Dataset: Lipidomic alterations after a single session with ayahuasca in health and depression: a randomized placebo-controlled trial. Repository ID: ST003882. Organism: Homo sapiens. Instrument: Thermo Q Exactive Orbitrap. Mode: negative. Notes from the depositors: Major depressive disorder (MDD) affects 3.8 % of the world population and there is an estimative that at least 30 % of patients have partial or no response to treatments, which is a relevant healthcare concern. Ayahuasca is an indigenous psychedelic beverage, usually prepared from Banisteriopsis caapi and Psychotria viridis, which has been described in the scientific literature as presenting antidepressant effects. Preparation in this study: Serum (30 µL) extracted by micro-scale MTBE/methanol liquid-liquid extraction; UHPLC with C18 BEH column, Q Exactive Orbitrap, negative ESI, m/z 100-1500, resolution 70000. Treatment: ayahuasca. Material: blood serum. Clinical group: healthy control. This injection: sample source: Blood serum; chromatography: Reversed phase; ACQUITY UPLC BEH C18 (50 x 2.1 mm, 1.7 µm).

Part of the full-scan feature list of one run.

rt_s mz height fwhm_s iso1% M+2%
574 169.0169 9.4e4 9 - -
575 112.0016 1.4e5 4 - -
575 532.9814 1.4e5 28 - -
575 226.1450 1.3e5 15 - -
575 431.0298 1.3e5 9 - -
575 301.0109 1.3e5 27 - -
575 159.1026 1.2e5 17 - -
575 677.2897 1.2e5 10 - -
575 465.5810 1.1e5 4 - -
575 489.2685 1.1e5 6 - -
575 209.0672 9.5e4 6 - -
576 141.0112 2.6e5 24 - -
576 200.1738 1.4e5 40 - -
576 311.9017 1.2e5 19 - -
576 453.2973 1.9e5 5 - -
576 346.8783 1.3e5 8 - -
576 639.5678 1.2e5 9 - -
576 341.1963 1.1e5 28 - -
576 117.0557 8.3e4 5 - -
577 216.9171 1.7e5 30 - -
577 173.1182 1.7e5 32 - -
577 259.1189 1.3e5 9 - -
577 743.2956 1.1e5 14 - -
577 461.2401 1.0e5 9 - -
577 159.9755 9.6e4 8 - -
578 162.0197 1.8e5 8 - -
578 686.5689 1.5e5 27 - -
578 287.9117 1.3e5 23 - -
578 371.2077 1.0e5 8 - -
578 459.2245 9.5e4 5 - -
578 245.9969 9.2e4 4 - -
578 209.9342 1.2e5 4 - -
578 516.9356 1.1e5 4 - -
578 146.9692 1.0e5 20 - -
579 186.1135 1.2e5 6 - -
579 229.1443 1.1e5 27 - -
580 217.0880 1.8e5 33 - -
580 256.9459 1.6e5 4 - -
580 204.0263 1.3e5 16 - -
580 361.0120 1.3e5 13 - -
581 216.9889 1.5e5 4 - -
581 156.0051 1.2e5 7 - -
581 137.0245 1.0e5 13 - -
581 490.8728 1.2e5 11 - -
581 614.9840 1.1e5 4 - -
581 165.0407 8.7e4 7 - -
582 252.9786 1.2e5 4 - -
582 494.8992 1.2e5 7 - -
582 278.0007 1.1e5 6 - -
582 287.1503 8.2e4 4 - -
583 169.9288 3.9e5 54 - -
583 217.0140 3.6e5 28 - -
583 375.2027 1.5e5 39 - -
583 126.9872 9.8e4 6 - -
583 153.0920 9.2e4 9 - -
583 526.3313 7.4e4 4 - -
584 360.0167 2.3e5 68 - -
584 203.9827 1.6e5 42 - -
584 512.3286 1.4e5 28 - -
584 690.3645 9.6e4 6 - -
584 197.9631 1.6e5 21 - -
584 245.1031 1.2e5 17 - -
584 314.9157 1.1e5 9 - -
584 123.9020 1.1e5 20 - -
584 163.0401 1.1e5 16 - -
584 315.9275 9.0e4 7 - -
584 417.2499 7.7e4 4 - -
585 127.0401 1.8e5 53 - -
585 122.0329 1.3e5 19 - -
585 393.2677 1.2e5 7 - -
585 178.0953 1.1e5 4 - -
585 187.1340 8.3e4 5 - -
586 328.9590 1.8e5 51 - -
586 767.2862 1.6e5 13 - -
586 148.9701 1.3e5 26 - -
586 141.0920 1.1e5 12 - -
586 407.2657 1.1e5 7 - -
586 224.0233 9.5e4 14 - -
586 169.0169 8.2e4 9 - -
586 227.1653 1.8e5 70 - -
586 248.0799 1.3e5 17 - -
586 545.0151 1.2e5 5 - -
586 765.3400 1.0e5 5 - -
587 235.9536 2.5e5 43 - -
587 224.9929 1.6e5 58 - -
587 854.5932 1.2e5 13 - -
587 219.9989 1.0e5 3 - -
587 159.9756 1.0e5 5 - -
588 467.2863 1.9e5 21 - -
588 379.2521 1.2e5 12 - -
588 327.1449 1.0e5 9 - -
589 301.0777 1.3e5 37 - -
589 257.0520 1.1e5 5 - -
589 270.2522 1.1e5 14 - -
589 271.1917 8.7e4 6 - -
589 291.0077 1.2e5 9 - -
589 131.0713 1.2e5 7 - -
589 659.5496 9.3e4 6 - -
589 313.2386 9.1e4 4 - -
590 415.2336 1.6e5 33 - -
